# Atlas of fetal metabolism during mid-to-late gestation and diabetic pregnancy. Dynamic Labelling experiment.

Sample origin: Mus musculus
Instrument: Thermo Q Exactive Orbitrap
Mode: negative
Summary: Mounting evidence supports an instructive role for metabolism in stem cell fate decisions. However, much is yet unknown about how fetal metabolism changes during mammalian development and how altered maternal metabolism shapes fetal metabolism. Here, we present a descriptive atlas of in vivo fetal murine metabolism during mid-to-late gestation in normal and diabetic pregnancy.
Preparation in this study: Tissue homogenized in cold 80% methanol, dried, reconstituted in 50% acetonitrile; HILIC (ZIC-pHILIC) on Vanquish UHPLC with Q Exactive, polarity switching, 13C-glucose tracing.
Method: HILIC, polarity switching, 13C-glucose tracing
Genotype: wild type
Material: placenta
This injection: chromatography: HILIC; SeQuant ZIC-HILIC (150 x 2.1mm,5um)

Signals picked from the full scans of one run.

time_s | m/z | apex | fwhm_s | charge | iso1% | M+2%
290 | 139.050 | 9.1e4 | 15 | - | - | -
290 | 529.307 | 7.6e4 | 15 | - | - | -
290 | 384.151 | 6.7e4 | 18 | - | - | -
290 | 190.071 | 6.5e4 | 22 | - | - | -
290 | 268.070 | 5.9e4 | 19 | - | - | -
290 | 156.065 | 5.8e4 | 32 | - | - | -
290 | 188.092 | 5.1e4 | 28 | - | - | -
290 | 227.091 | 5.0e4 | 35 | - | - | -
290 | 134.081 | 4.8e4 | 15 | - | - | -
290 | 295.150 | 4.7e4 | 15 | - | - | -
290 | 325.113 | 4.6e4 | 19 | - | - | -
290 | 131.083 | 4.5e4 | 32 | - | - | -
290 | 157.097 | 4.3e4 | 15 | - | - | -
290 | 244.118 | 3.4e4 | 28 | - | - | -
290 | 117.067 | 3.3e4 | 12 | - | - | -
290 | 215.091 | 3.2e4 | 42 | - | - | -
290 | 310.129 | 2.5e4 | 52 | - | - | -
290 | 212.059 | 2.4e4 | 15 | - | - | -
290 | 307.165 | 2.2e4 | 116 | - | - | -
290 | 170.094 | 2.1e4 | 15 | - | - | -
290 | 292.191 | 2.1e4 | 103 | - | - | -
290 | 200.092 | 1.9e4 | 15 | - | - | -
290 | 241.107 | 1.7e4 | 15 | - | - | -
290 | 218.102 | 1.7e4 | 22 | - | - | -
290 | 418.183 | 1.5e4 | 68 | - | - | -
290 | 150.055 | 1.5e4 | 22 | - | - | -
290 | 228.069 | 1.3e4 | 84 | - | - | -
293 | 310.096 | 1.5e5 | 18 | 1 | 18 | -
293 | 253.018 | 1.5e5 | 16 | - | - | -
293 | 880.544 | 1.5e5 | 15 | 1 | 46 | -
293 | 763.465 | 1.2e5 | 15 | 1 | 41 | -
293 | 646.386 | 7.5e4 | 15 | - | - | -
293 | 190.053 | 7.2e4 | 39 | - | - | -
293 | 997.622 | 7.0e4 | 15 | 1 | 42 | -
293 | 116.066 | 7.0e4 | 13 | - | - | -
293 | 253.049 | 5.8e4 | 15 | - | - | -
293 | 201.112 | 5.7e4 | 28 | - | - | -
293 | 196.027 | 5.3e4 | 16 | - | - | -
293 | 316.116 | 5.0e4 | 18 | - | - | -
293 | 168.040 | 4.7e4 | 16 | - | - | -
